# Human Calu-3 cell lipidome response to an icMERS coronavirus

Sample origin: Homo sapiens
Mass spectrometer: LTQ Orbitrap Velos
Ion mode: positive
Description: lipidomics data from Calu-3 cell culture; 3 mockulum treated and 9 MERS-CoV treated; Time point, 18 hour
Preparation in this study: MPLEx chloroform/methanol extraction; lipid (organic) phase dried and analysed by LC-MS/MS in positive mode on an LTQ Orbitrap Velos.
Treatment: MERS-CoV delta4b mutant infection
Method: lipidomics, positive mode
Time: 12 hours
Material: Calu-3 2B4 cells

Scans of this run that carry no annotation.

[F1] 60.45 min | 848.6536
184.073 100
848.659 54

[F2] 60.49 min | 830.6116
385.342 25
446.426 100
812.707 11

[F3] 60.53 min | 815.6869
184.023 100
185.015 28
186.009 8
797.788 25

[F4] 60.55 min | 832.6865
183.967 35
385.285 12
386.301 25
387.275 15
418.376 9
446.378 65
447.365 100
448.373 56
633.676 37
647.657 23
691.765 23
773.712 23
774.751 13
814.687 40

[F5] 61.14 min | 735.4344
184.024 53
322.006 29
361.391 41
379.406 100
589.686 9
592.679 7
593.688 20
594.664 18
611.625 16
615.661 7
637.659 15
718.256 33

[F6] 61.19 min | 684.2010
149.045 28
207.033 8
221.085 43
225.043 26
239.096 14
266.999 9
281.052 19
285.010 17
299.062 12
341.018 100
355.071 65
359.029 73
400.985 16
429.089 41

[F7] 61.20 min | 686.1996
149.045 44
221.085 72
341.018 95
342.019 54
343.016 94
355.070 79
356.071 49
357.068 88
359.029 71
360.029 43
361.026 72
429.089 51
430.090 46
431.087 100

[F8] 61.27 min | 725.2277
361.290 29
362.348 14
364.278 100
365.270 40
600.645 14
601.636 9
626.476 6
627.673 16
666.528 27
667.585 9
681.571 44
682.564 13
706.673 17
707.693 21

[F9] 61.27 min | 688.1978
149.045 39
221.085 38
223.081 36
341.018 29
342.018 39
343.016 100
344.016 39
345.014 36
357.068 61
360.030 30
361.027 78
362.027 34
363.024 28
431.087 37

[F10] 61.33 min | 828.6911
120.966 21
145.998 4
164.009 26
184.073 100
185.077 7
335.331 9
489.238 12
648.629 4
665.587 5
687.569 23
785.547 22

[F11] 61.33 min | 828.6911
183.979 7
442.375 7
629.619 7
666.712 70
687.639 17
705.652 10
785.614 100
810.641 4

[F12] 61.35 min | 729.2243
120.039 28
195.999 30
236.212 26
243.256 27
268.863 29
339.289 92
340.294 100
341.042 29
432.100 25
494.948 30
536.807 25
642.237 30

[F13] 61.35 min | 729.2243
337.262 20
339.252 25
340.322 13
365.273 12
390.295 100
391.255 45
392.355 55
393.404 18
669.518 43
670.538 31
685.588 32
710.586 29
711.596 83
712.615 14

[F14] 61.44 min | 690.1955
149.045 85
151.041 61
184.074 51
221.084 47
223.081 82
227.040 49
287.007 52
343.016 96
344.016 81
345.014 96
346.014 40
361.027 82
362.026 61
363.024 100

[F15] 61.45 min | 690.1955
343.070 14
344.148 8
345.135 17
357.094 12
358.191 12
359.216 19
360.221 7
430.208 8
431.175 41
432.165 41
433.162 100
434.204 41
435.147 46
671.785 8

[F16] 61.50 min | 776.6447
184.020 100
184.998 22
652.736 27

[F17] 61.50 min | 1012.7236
850.675 17
851.679 7
1012.728 100

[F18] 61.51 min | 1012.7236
850.889 100
851.851 28

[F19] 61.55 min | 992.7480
649.764 22
650.771 29
668.810 14
731.489 12
810.751 34
812.943 13
838.680 18
855.924 12
908.729 12
932.749 42
933.749 20
935.026 16
974.742 100
975.770 49

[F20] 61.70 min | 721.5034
184.008 100
184.979 13
579.629 6
580.632 38
597.589 4
661.627 8
663.722 5
702.719 7
703.683 16
704.678 4

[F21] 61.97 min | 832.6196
359.273 16
387.324 10
420.383 6
446.392 41
472.446 8
474.448 100
814.688 18

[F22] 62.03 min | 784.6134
95.085 7
109.101 5
146.982 24
184.073 100
363.289 15
364.293 27
365.296 14
391.321 15
392.324 29
393.327 20
421.327 5
600.505 5
601.505 6
725.552 5

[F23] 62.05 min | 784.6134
363.286 13
364.300 18
391.380 22
392.317 91
393.309 100
394.311 40
420.324 48
421.328 73
422.332 43
643.648 94
724.581 49
725.569 66
765.632 13
766.652 39

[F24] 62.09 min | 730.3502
160.977 18
160.984 19
182.943 17
190.987 20
371.240 18
374.188 18
412.731 21
461.497 17
522.307 19
525.882 16
624.641 17
667.763 19
730.355 100

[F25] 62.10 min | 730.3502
184.006 11
340.337 21
364.418 18
365.298 8
368.437 5
391.278 7
392.339 100
393.387 75
395.464 7
633.702 10
671.569 14
675.350 49
712.776 17
713.718 66

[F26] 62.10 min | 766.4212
120.966 13
146.982 18
164.008 24
184.073 100
294.315 10
295.319 8
322.347 9
323.351 9
603.582 5
625.563 5
641.610 6
668.476 21
707.499 13
723.531 22

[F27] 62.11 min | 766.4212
184.024 12
406.380 7
625.648 30
641.746 22
642.799 8
668.621 30
707.605 77
723.624 100
748.766 6
749.725 4

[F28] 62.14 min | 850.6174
183.984 13
709.703 100
790.702 14
791.677 10

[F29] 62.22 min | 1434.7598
479.443 36
810.401 41
823.745 50
839.861 35
918.911 60
1206.981 46
1258.304 58
1262.021 43
1303.191 36
1346.219 58
1402.904 65
1416.025 87
1417.005 100
1425.590 81

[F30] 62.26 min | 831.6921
183.999 100
669.756 7
690.677 5
787.644 11
788.651 34
813.718 38

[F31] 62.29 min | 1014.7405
852.691 68
853.695 26
1014.744 100

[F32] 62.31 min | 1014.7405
852.829 100
853.840 38

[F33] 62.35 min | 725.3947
333.362 31
340.027 28
351.424 100
707.708 6
708.417 28

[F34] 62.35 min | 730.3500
339.268 24
364.255 16
367.315 6
392.295 100
712.640 18

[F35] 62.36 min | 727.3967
333.355 33
334.416 11
340.057 21
342.074 12
351.364 84
352.406 51
364.442 13
365.391 15
454.428 9
667.705 26
668.614 31
669.845 9
708.901 19
710.202 100

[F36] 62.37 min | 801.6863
183.994 100
184.966 11
661.668 7
759.618 9
783.765 6
784.778 11

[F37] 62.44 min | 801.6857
183.990 100
660.711 33
783.757 13

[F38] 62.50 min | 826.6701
184.012 94
221.929 6
627.594 35
684.887 7
685.686 100
725.578 13
766.646 11
767.631 14
826.665 23

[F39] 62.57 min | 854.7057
184.073 100
185.077 17
186.078 6
670.610 10
671.615 79
794.606 4
795.607 54

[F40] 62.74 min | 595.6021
311.345 100
312.327 13
327.396 53
328.380 76
329.359 19
576.662 31
577.699 20

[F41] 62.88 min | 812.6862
264.307 5
619.781 6
630.866 20
631.799 100
632.738 60
633.741 12
634.773 7
648.877 9
649.783 42
650.758 23
752.718 7
753.707 4

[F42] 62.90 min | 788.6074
184.008 100
603.621 12
647.703 61
731.372 10
732.363 17

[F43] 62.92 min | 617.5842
135.067 5
250.281 12
264.309 8
265.335 5
279.312 29
307.347 39
335.417 47
557.593 4
559.719 9
581.816 9
598.770 23
599.739 100
600.670 5

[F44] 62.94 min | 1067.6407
787.330 17
843.394 80
844.397 17
899.457 96
900.460 20
955.519 100
956.520 23
1011.582 19
1012.586 5

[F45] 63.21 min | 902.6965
183.952 100
592.536 9
842.559 68
843.629 16
883.867 6
884.817 10

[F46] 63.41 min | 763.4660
184.008 51
282.025 11
283.019 21
284.042 12
322.007 24
389.423 49
407.447 100
432.121 12
506.180 19
507.190 16
508.153 17
621.699 38
622.694 20
746.245 26

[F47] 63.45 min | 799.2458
146.982 25
184.073 100
185.077 8
593.587 19
594.590 8
615.568 5
739.561 35
740.565 14

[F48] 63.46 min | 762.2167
149.045 9
184.073 100
185.077 13
221.085 7
281.051 8
282.052 6
283.049 12
299.062 6
301.059 7
343.016 7
357.068 7
361.027 5
417.035 9
419.033 5

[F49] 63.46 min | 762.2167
184.005 81
281.044 60
282.026 44
283.013 86
284.013 28
301.042 24
431.106 52
432.120 28
433.194 29
505.175 77
506.166 57
507.155 76
620.671 100
621.647 22

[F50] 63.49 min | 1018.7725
406.313 25
497.569 26
522.626 81
523.596 57
676.784 27
838.898 29
856.671 52
878.655 25
959.000 45
962.800 17
974.802 14
1000.319 15
1000.985 100
1001.803 30

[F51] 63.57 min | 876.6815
183.974 53
691.743 6
735.719 100
816.712 12
817.713 13

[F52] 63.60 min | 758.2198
147.066 17
149.045 59
221.085 47
225.043 28
239.095 15
281.052 100
285.010 12
299.062 74
341.018 71
344.976 15
355.070 48
359.029 52
415.037 58
429.089 17

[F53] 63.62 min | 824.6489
146.982 69
164.009 23
184.074 100
264.269 34
278.284 51
292.300 66
619.603 46
620.606 21
641.586 23
644.635 15
661.614 15
683.595 17
765.577 90
766.581 43

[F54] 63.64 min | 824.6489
644.796 55
646.775 6
662.757 23
683.726 6
765.053 8
765.682 100
781.660 10

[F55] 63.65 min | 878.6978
184.018 100
695.745 4
736.761 8
737.768 61
818.722 6
819.729 12

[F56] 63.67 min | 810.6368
337.290 14
392.342 22
419.412 11
446.405 9
448.440 10
449.429 14
450.422 6
472.439 13
474.442 94
630.701 13
669.698 100
750.703 8
751.620 34
792.732 16

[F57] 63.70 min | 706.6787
184.073 100
453.219 7
454.223 9
579.360 5
580.363 13

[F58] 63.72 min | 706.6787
184.020 61
184.909 4
453.383 7
454.310 10
565.643 19
579.476 47
580.492 100
607.765 10
630.747 33
646.709 6
648.733 32
687.691 6
688.777 30
689.736 7

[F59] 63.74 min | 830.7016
183.991 100
185.035 22
186.023 7
668.849 6
687.857 6
688.805 10
689.765 94
771.679 6
787.666 39
812.948 6

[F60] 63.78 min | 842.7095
184.007 100
184.990 7
719.792 7
784.702 5
825.820 21

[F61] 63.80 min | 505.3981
151.065 6
179.119 5
281.179 6
283.203 5
421.512 8
445.443 9
446.517 6
447.437 6
448.464 5
469.527 10
486.540 9
487.501 100
488.555 32
496.809 6

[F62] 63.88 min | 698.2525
147.066 13
149.045 45
167.056 5
207.032 20
209.012 5
221.085 100
225.043 60
239.095 32
281.051 40
295.103 34
299.062 28
355.070 10
369.122 14

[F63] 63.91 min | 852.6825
183.976 100
710.742 4
711.716 41
791.768 8
792.693 90
793.664 74
808.728 8
809.676 8

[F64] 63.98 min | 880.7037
184.073 100
185.077 19
186.078 5

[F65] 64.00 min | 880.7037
184.019 100
184.985 21
185.982 8
593.528 4
739.827 6
798.733 8
820.676 9
821.787 12
837.702 6
862.843 6

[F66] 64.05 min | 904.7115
183.982 100
184.974 5
520.498 6
592.571 11
721.748 5
763.825 8
822.698 10
843.757 9
844.731 44
845.745 16
846.723 8
885.975 6
886.948 10
887.774 8

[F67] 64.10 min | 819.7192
184.032 100
185.022 27
186.013 10
801.863 13

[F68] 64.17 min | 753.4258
340.008 24
361.395 43
379.401 100
735.965 9
736.568 17

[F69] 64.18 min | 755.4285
340.063 13
341.144 11
342.040 17
361.436 37
362.395 17
379.414 100
380.471 47
381.466 65
695.697 9
696.600 8
735.322 5
736.539 7
737.777 13
738.476 39

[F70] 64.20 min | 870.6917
183.960 100
606.572 4
685.768 5
810.735 10
811.707 11
827.655 11
852.868 6

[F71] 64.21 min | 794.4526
183.995 32
609.750 5
614.784 4
647.770 7
653.689 28
669.766 11
670.733 6
696.631 5
734.694 9
735.627 100
751.639 79
775.865 5
776.757 8

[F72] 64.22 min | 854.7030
183.994 55
711.725 5
712.847 12
713.715 100

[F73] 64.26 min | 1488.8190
747.131 35
758.722 44
848.699 52
895.334 39
930.822 31
956.641 64
959.927 58
1128.227 38
1231.737 31
1318.247 31
1349.073 36
1428.368 55
1453.313 100
1470.358 89

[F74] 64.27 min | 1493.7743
706.545 28
719.607 22
734.648 20
760.537 19
775.747 33
873.574 41
877.675 28
891.644 100
895.587 72
921.676 29
1322.231 31
1423.543 20
1475.407 39
1476.572 20

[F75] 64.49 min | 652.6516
266.284 10
267.288 12
268.301 40
269.303 50
270.307 15
284.295 15
285.298 22
324.363 7
340.358 8
368.389 8
616.623 8
633.637 41
634.635 100
634.713 10

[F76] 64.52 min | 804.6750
183.986 100
184.953 18
185.959 4
605.626 10
663.683 10
680.748 6
786.811 4

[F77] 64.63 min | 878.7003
184.073 100
878.707 78

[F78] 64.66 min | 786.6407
95.085 4
184.074 100
294.316 8
313.274 31
367.321 15
392.293 13
395.352 77
396.356 12
423.384 19
474.372 5

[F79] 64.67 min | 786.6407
184.033 7
313.310 5
364.324 20
367.376 5
392.344 100
395.374 37
420.369 22
423.427 10
474.463 47
645.718 6
768.747 21

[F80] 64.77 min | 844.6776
184.000 100
184.977 4
659.683 19
703.746 7
785.033 6
785.744 41
786.773 4
826.840 8

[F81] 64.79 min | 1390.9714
686.451 19
727.587 30
825.613 40
853.394 20
1065.162 22
1302.986 25
1312.425 24
1333.757 34
1354.194 20
1355.160 29
1359.275 19
1372.445 29
1373.109 100
1373.898 29

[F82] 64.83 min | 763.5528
100.112 11
184.073 100
185.077 25
186.078 11

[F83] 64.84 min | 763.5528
183.949 100
185.004 20
393.383 9
394.340 8
423.408 14
578.578 32
621.672 28
622.674 82
639.760 8
663.513 8
664.475 22
665.651 10
744.768 22
745.804 30

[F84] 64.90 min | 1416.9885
547.558 18
575.580 24
817.520 19
825.568 69
827.533 16
843.544 91
853.564 32
869.681 24
871.579 100
879.603 10
897.714 37
1357.122 12
1359.069 10
1399.190 22

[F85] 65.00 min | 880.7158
184.074 32
185.077 3
880.722 100

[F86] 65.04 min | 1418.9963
799.433 37
817.491 24
818.670 24
825.691 59
826.539 73
843.563 95
844.567 100
853.506 54
854.630 71
870.547 39
871.638 72
872.596 89
898.600 38
1400.897 34

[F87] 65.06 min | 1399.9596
573.637 48
575.642 71
576.523 30
798.434 21
815.824 27
824.490 24
825.683 42
851.715 66
852.601 65
1084.245 25
1096.103 28
1315.085 21
1340.153 25
1382.063 100

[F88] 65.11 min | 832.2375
149.045 32
184.074 26
221.085 51
225.043 17
239.096 15
281.052 48
285.010 21
299.062 33
341.018 25
355.071 100
356.071 22
359.029 19
400.985 11
415.038 23

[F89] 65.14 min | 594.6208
239.237 62
267.268 100
295.300 86
323.331 48
576.608 5
594.615 17

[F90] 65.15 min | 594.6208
239.202 47
267.245 98
272.268 6
295.293 100
300.329 13
309.323 8
310.342 6
323.321 62
327.344 4
328.350 19
536.635 14
576.677 23
577.636 15

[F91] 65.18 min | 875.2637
601.663 29
689.712 14
690.753 11
733.656 11
734.710 4
751.625 7
815.696 100
816.752 53
831.754 8
856.785 12
857.842 10
